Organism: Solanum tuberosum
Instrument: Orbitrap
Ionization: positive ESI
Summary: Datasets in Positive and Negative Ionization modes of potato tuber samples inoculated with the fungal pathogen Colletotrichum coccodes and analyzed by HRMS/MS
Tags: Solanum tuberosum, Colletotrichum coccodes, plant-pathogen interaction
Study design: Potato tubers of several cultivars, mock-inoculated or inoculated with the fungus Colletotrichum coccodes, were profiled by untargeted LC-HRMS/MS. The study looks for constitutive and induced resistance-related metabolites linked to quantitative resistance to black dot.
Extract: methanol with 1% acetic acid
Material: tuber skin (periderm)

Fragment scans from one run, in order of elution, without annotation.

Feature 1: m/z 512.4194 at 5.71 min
strong (>30%): 89.061 133.087 327.203
medium (5-30%): 87.045 177.113 495.392 512.419
weak (<5%): 96.916 101.061 107.072 173.182 239.150 283.177

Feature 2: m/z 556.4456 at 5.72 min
strong (>30%): 89.061 133.087 371.230
medium (5-30%): 107.071 177.114 556.445
weak (<5%): 57.071 71.876 87.045 87.896 283.176 327.202

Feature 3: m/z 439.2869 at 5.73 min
strong (>30%): 69.071 89.061 133.087 239.150 240.154 422.359
medium (5-30%): 57.071 71.087 83.087 90.064 95.087 125.097 134.090 135.045 177.114 249.222 315.161 403.231 439.288
weak (<5%): 67.055 85.102 97.103 105.010 107.087 109.102 215.071 297.150 379.650

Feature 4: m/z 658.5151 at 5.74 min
strong (>30%): 89.061 133.087 459.283
medium (5-30%): 87.045 177.113 658.514
weak (<5%): 57.071 71.087 73.066 85.102 89.904 91.077 91.970 107.071 108.996 123.997 233.843 283.177 355.347 495.255 551.610 586.790 641.480

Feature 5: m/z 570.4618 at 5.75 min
strong (>30%): 89.061 133.087 371.230
medium (5-30%): 177.114 570.461
weak (<5%): 57.071 71.087 73.066 85.102 87.045 102.937 107.071 221.141 239.151 255.030 283.177 327.203 534.788 553.435

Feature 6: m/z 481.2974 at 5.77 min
strong (>30%): 481.296
medium (5-30%): 355.227
weak (<5%): 85.064 91.970 151.980 262.720 362.100

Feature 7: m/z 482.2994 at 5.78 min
strong (>30%): 89.061 133.087 283.177 482.299
medium (5-30%): 177.114 356.231 465.382
weak (<5%): 57.071 69.071 71.087 73.066 85.102 87.045 107.071 108.074 108.082 195.124 315.289 355.225 372.698 394.919

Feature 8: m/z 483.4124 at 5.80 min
strong (>30%): 89.061 283.178 442.275
medium (5-30%): 90.064 120.082 133.087 134.091 177.113 284.181 357.235
weak (<5%): 51.999 57.071 69.071 98.951 151.947 227.182 271.733 411.078 425.137

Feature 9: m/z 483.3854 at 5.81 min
strong (>30%): 89.061 133.087 283.177 442.274 483.384
medium (5-30%): 90.064 120.082 134.090 177.113 284.180 357.234 466.384
weak (<5%): 66.073 71.087 85.102 107.071 145.969 151.097 178.117 187.149 356.231

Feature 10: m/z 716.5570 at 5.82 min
strong (>30%): 89.061 133.087 503.308
medium (5-30%): 87.045 177.113 716.556
weak (<5%): 92.064 107.071 117.092 126.971 131.072 179.785 266.172 459.720

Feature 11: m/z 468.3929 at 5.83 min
strong (>30%): 89.061 133.087 283.177
medium (5-30%): 177.113 451.367 468.391
weak (<5%): 57.071 60.931 69.071 71.087 87.045 99.008 107.071 195.124 239.150

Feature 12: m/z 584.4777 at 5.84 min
strong (>30%): 89.061 133.087 371.230
medium (5-30%): 177.114 584.477
weak (<5%): 76.912 83.942 87.045 121.096 238.295 437.017 452.686

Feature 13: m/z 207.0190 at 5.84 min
strong (>30%): 115.965 133.976
medium (5-30%): 73.066 116.973 156.992 184.003
weak (<5%): 82.968 207.019

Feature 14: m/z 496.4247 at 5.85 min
strong (>30%): 89.061 133.087 283.177
medium (5-30%): 177.113
weak (<5%): 57.071 59.050 71.087 73.066 85.103 87.045 103.040 107.071 120.082 131.071 195.125 239.150 277.935 297.157 414.331 437.451 455.271 479.395 496.424

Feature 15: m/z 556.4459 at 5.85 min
strong (>30%): 89.061 133.087 371.230
medium (5-30%): 91.964 142.139 177.113 388.067 515.264 556.444
weak (<5%): 72.967 144.855

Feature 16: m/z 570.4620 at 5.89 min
strong (>30%): 89.061 133.087 371.230
medium (5-30%): 87.045 177.113 570.462
weak (<5%): 57.071 70.922 71.087 91.970 107.071 131.071 221.140 257.840 283.179 327.203 447.352 553.433

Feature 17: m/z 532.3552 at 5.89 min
strong (>30%): 57.071 89.061 133.087 435.371
medium (5-30%): 71.087 73.066 85.102 97.102 107.072 177.114 239.150 452.397
weak (<5%): 69.071 83.087 99.118 141.165 151.098 249.991 285.281 427.154

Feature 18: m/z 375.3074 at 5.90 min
strong (>30%): 69.071 375.307
medium (5-30%): 55.056 57.071 81.071 83.087 157.102 195.118 209.133 223.149 235.149 249.165 250.174 251.181
weak (<5%): 95.087 107.086 109.102 125.133 193.104 197.134 207.118 208.126 211.149 221.134 234.142 277.198 291.213 334.163

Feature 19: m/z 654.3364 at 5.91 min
strong (>30%): 337.026 525.184 581.246 637.309
medium (5-30%): 57.071 83.050 147.118 239.049 393.088 469.119
weak (<5%): 65.040 91.055 133.102 141.071 151.017 159.081 161.133 163.016 175.017 189.165 227.049 252.305 260.993 467.176

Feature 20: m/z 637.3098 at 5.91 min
strong (>30%): 57.071 83.050 147.118 337.025 393.088 525.184 581.247 637.309
medium (5-30%): 91.055 141.071 175.017 227.049 239.048 469.120
weak (<5%): 73.990 119.086 151.016 159.082 161.134 163.016 169.077 169.126 181.027 283.114 386.062 413.055 496.169 525.109

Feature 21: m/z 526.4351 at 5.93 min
strong (>30%): 89.061 133.087 327.203
medium (5-30%): 177.114 526.436
weak (<5%): 54.929 57.071 71.087 73.066 85.102 87.045 91.971 107.071 119.024 131.071 221.141 239.149 283.176 294.817 337.168 358.910 385.788 407.322 509.408

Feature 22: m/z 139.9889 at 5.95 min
strong (>30%): 116.973
medium (5-30%): 57.936 74.098
weak (<5%): 76.053 98.962 114.090 139.989

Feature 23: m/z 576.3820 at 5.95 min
strong (>30%): 71.087 89.061 133.087 479.397 496.424
medium (5-30%): 57.071 85.102 283.177
weak (<5%): 60.960 108.069 177.113 242.809

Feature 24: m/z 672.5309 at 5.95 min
strong (>30%): 89.061 133.087 672.530
medium (5-30%): 57.071 71.087 87.045 177.114 459.283
weak (<5%): 69.071 73.066 85.102 91.077 91.107 107.072 117.092 131.071 175.098 221.140 283.179 391.158 591.427 643.353 655.500

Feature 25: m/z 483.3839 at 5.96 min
strong (>30%): 89.061 133.087 483.385
medium (5-30%): 90.064 134.090 177.113 283.177 284.181 453.374
weak (<5%): 56.958 63.001 75.934 102.896 126.870 207.047 213.258

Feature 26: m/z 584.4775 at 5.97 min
strong (>30%): 89.061 133.087 371.230
medium (5-30%): 57.071 71.087 177.113 567.450 584.478
weak (<5%): 69.071 73.066 85.102 87.045 91.077 103.039 107.071 117.092 131.072 221.140 283.177 285.282 327.205 371.182

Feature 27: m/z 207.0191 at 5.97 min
strong (>30%): 115.965 133.976
medium (5-30%): 54.986 73.066 116.973 165.992 184.003

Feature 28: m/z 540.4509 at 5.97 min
strong (>30%): 89.061 133.087 327.204
medium (5-30%): 57.071 71.087 177.114 523.424 540.451
weak (<5%): 73.066 85.102 87.045 107.071 117.092 221.140 239.150 285.282 338.109

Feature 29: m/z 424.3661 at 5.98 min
strong (>30%): 89.061 133.087 239.150
medium (5-30%): 177.113 205.261 297.923 407.339
weak (<5%): 135.876

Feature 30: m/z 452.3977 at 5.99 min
strong (>30%): 89.061 133.087 239.150
medium (5-30%): 57.071 71.087 177.114 435.370
weak (<5%): 73.066 85.032 85.102 87.045 105.917 107.071 151.098 195.124 322.876 340.982 361.994 452.397

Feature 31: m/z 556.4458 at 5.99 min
strong (>30%): 89.061 133.087 371.231
medium (5-30%): 177.113 324.350 533.751 556.440

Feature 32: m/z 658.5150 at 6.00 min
strong (>30%): 89.061 133.087
medium (5-30%): 87.045 177.114 459.283 658.514
weak (<5%): 57.071 73.066 107.071 131.072 221.140 378.052

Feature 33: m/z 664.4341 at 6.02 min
strong (>30%): 89.061 133.087 584.476
medium (5-30%): 57.071 63.941 69.071 71.087 73.066 85.103 94.881 136.106 177.114 279.093 451.099 567.450
weak (<5%): 63.025

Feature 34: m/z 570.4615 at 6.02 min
strong (>30%): 89.061 133.087 371.230
medium (5-30%): 177.113 570.461
weak (<5%): 57.071 71.087 73.066 87.045 107.071 210.825 221.139 239.301 283.179 327.203 447.353 553.431

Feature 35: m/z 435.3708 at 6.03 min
strong (>30%): 89.061 133.087 239.150
medium (5-30%): 55.055 57.071 67.056 69.071 71.087 73.066 81.071 83.087 85.102 95.087 98.985 107.071 151.098 155.011 177.114 263.238 329.198 337.276 435.371
weak (<5%): 59.051 68.994 95.053 408.215

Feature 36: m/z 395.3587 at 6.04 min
strong (>30%): 89.061 133.087 195.124 196.127
medium (5-30%): 57.071 69.071 83.087 90.064 91.963 107.072 134.091 151.098 153.016 154.819 177.113 246.053 262.850
weak (<5%): 64.970

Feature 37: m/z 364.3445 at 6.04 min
strong (>30%): 89.061 151.098 347.318
medium (5-30%): 57.071 71.087 85.103 133.087
weak (<5%): 69.071 73.066 83.087 87.887 91.970 107.071 153.015

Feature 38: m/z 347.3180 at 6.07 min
strong (>30%): 89.061 151.097
medium (5-30%): 57.071 71.087 85.102 107.072 133.087 347.318
weak (<5%): 73.066 74.935 200.038

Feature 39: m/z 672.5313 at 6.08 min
strong (>30%): 89.061 133.087
medium (5-30%): 57.071 71.087 87.045 91.963 177.113 409.216 459.281 655.507 672.532
weak (<5%): 69.885 72.960 78.035

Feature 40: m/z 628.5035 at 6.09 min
strong (>30%): 89.061 133.087
medium (5-30%): 57.071 71.087 85.102 177.113 415.256 611.476 628.502
weak (<5%): 73.066 87.045 360.406 371.228 548.174 556.531 589.416

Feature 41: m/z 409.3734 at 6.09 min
strong (>30%): 69.071 284.179
medium (5-30%): 55.055 57.071 71.087 81.071 83.087 89.061 95.087 97.066 133.087 157.102 171.118 173.097 195.124 196.127 201.129 227.145 228.152 229.160 251.145 266.168 267.176 269.155 285.187 365.288 391.304 392.348

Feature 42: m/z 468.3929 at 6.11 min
strong (>30%): 89.061 133.087 283.177
medium (5-30%): 177.114 451.366 468.393
weak (<5%): 51.991 137.956

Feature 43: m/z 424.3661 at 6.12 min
strong (>30%): 89.061 133.087 239.150
medium (5-30%): 91.970 195.124 407.339
weak (<5%): 57.071 71.087 82.956 107.071 151.098 177.114 211.786 401.166 419.960

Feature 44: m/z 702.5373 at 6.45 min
strong (>30%): 89.061 133.087 503.308
medium (5-30%): 87.045 177.114 702.541
weak (<5%): 65.893 107.023 107.072 209.771 222.019 333.064

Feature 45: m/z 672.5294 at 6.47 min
strong (>30%): 89.061 133.087 459.282
medium (5-30%): 87.045 177.113 672.531
weak (<5%): 53.990 55.004 57.071 67.945 71.087 74.013 77.100 85.102 107.072 226.908 288.811 394.356 553.547 655.501

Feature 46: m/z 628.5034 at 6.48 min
strong (>30%): 89.061 133.087 415.256
medium (5-30%): 87.045 107.072 177.114 628.504
weak (<5%): 57.071 58.935 71.087 85.102 115.951 221.140 223.944 611.474

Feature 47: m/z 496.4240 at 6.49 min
strong (>30%): 89.061 133.087 283.177
medium (5-30%): 177.113 496.428
weak (<5%): 57.071 59.050 71.087 73.066 85.102 87.045 103.040 103.975 107.071 131.071 138.971 195.123 239.149 297.155 479.398

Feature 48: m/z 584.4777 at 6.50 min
strong (>30%): 89.061 133.087 371.230
medium (5-30%): 87.045 177.114 584.479
weak (<5%): 57.071 59.986 119.003 149.861 160.003 262.744

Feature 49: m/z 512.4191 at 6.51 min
strong (>30%): 89.061 133.087 327.203
medium (5-30%): 177.113
weak (<5%): 58.052 107.072 283.177 512.418

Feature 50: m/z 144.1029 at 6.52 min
strong (>30%): 98.098
medium (5-30%): 55.056 60.046 72.082 81.071 85.030 98.061 116.973 117.981 120.966 121.967 144.103
weak (<5%): 58.944 62.930 70.066 72.936 75.946 84.045 101.061 116.108 119.836 126.056 132.968 133.975

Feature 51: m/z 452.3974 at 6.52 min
strong (>30%): 89.061 133.087 239.150
medium (5-30%): 177.113 253.130 435.372
weak (<5%): 51.923 57.071 60.045 71.087 85.102 95.087 411.330
